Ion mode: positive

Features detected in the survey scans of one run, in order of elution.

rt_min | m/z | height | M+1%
17.77 | 607.590 | 7.5e1 | -
17.77 | 582.593 | 7.2e1 | -
17.77 | 576.545 | 7.1e1 | -
17.77 | 596.610 | 6.8e1 | -
17.77 | 661.631 | 6.3e1 | -
17.77 | 673.634 | 6.2e1 | -
17.77 | 657.602 | 5.7e1 | -
17.77 | 601.539 | 4.8e1 | -
17.77 | 532.475 | 3.3e1 | -
17.77 | 559.495 | 3.0e1 | -
17.77 | 531.451 | 2.8e1 | -
17.78 | 648.636 | 8.5e1 | -
17.78 | 642.588 | 5.0e1 | -
17.78 | 685.637 | 4.5e1 | -
17.78 | 567.562 | 4.4e1 | -
17.78 | 627.553 | 3.5e1 | -
17.78 | 558.494 | 3.1e1 | -
17.78 | 1217.786 | 2.2e1 | -
17.79 | 602.559 | 6.7e1 | -
17.79 | 554.557 | 5.7e1 | -
17.79 | 731.708 | 3.2e1 | -
17.79 | 145.986 | 2.0e1 | -
17.82 | 102.508 | 6.5e1 | -
17.82 | 100.012 | 5.6e1 | -
17.82 | 408.792 | 3.5e1 | -
17.82 | 101.507 | 2.9e1 | -
17.83 | 256.908 | 7.7e1 | -
17.83 | 272.885 | 5.0e1 | -
17.83 | 138.973 | 4.5e1 | -
17.83 | 158.002 | 2.4e1 | -
17.84 | 391.789 | 3.3e1 | -
17.84 | 109.968 | 2.1e1 | -
17.85 | 155.971 | 2.2e1 | -
17.85 | 488.746 | 2.2e1 | -
17.86 | 151.981 | 2.1e1 | -
17.87 | 254.915 | 7.9e1 | -
17.87 | 259.889 | 5.2e1 | -
17.87 | 283.909 | 3.0e1 | -
17.88 | 341.810 | 8.5e1 | -
17.88 | 253.908 | 7.7e1 | -
17.88 | 396.735 | 6.7e1 | -
17.88 | 354.835 | 5.2e1 | -
17.88 | 314.816 | 4.3e1 | -
17.88 | 513.661 | 2.3e1 | -
17.88 | 312.807 | 4.0e1 | -
17.88 | 413.743 | 3.7e1 | -
17.88 | 514.669 | 1.9e1 | -
17.89 | 239.889 | 6.8e1 | -
17.89 | 172.957 | 5.6e1 | -
17.89 | 458.734 | 3.9e1 | -
17.90 | 153.985 | 2.9e1 | -
17.90 | 446.706 | 2.3e1 | -
17.92 | 145.934 | 4.9e1 | -
17.92 | 408.784 | 4.3e1 | -
17.92 | 420.788 | 3.5e1 | -
17.93 | 156.969 | 4.6e1 | -
17.93 | 110.519 | 2.9e1 | -
17.93 | 131.970 | 2.4e1 | -
17.93 | 287.886 | 2.2e1 | -
17.93 | 246.871 | 2.0e1 | -
17.94 | 169.977 | 6.8e1 | -
17.94 | 110.517 | 2.9e1 | -
17.94 | 137.987 | 2.7e1 | -
17.94 | 159.967 | 6.6e1 | -
17.94 | 147.968 | 6.2e1 | -
17.94 | 405.795 | 2.1e1 | -
17.96 | 304.889 | 2.6e1 | -
17.97 | 310.847 | 4.8e1 | -
17.97 | 236.944 | 3.5e1 | -
17.97 | 133.971 | 2.5e1 | -
17.97 | 455.762 | 2.5e1 | -
17.97 | 172.960 | 2.1e1 | -
17.98 | 210.924 | 5.3e1 | -
17.98 | 305.860 | 4.3e1 | -
17.98 | 309.842 | 3.2e1 | -
17.98 | 127.966 | 2.0e1 | -
17.99 | 386.825 | 3.5e1 | -
17.99 | 115.965 | 2.6e1 | -
18.00 | 171.995 | 6.2e1 | -
18.00 | 112.958 | 6.0e1 | -
18.00 | 155.989 | 2.6e1 | -
18.01 | 338.840 | 5.1e1 | -
18.02 | 385.826 | 5.8e1 | -
18.03 | 185.960 | 4.0e1 | -
18.03 | 386.833 | 3.5e1 | -
18.03 | 146.978 | 2.0e1 | -
18.04 | 305.867 | 5.0e1 | -
18.04 | 236.948 | 2.6e1 | -
18.05 | 249.387 | 2.5e1 | -
18.05 | 410.770 | 2.4e1 | -
18.05 | 137.986 | 1.9e1 | -
18.05 | 125.470 | 2.1e1 | -
18.06 | 334.871 | 5.8e1 | -
18.09 | 414.747 | 5.1e1 | -
18.09 | 165.450 | 3.9e1 | -
18.09 | 195.920 | 2.0e1 | -
18.10 | 186.960 | 6.8e1 | -
18.10 | 126.965 | 2.0e1 | -
18.11 | 303.879 | 2.6e1 | -
18.11 | 304.886 | 2.2e1 | -
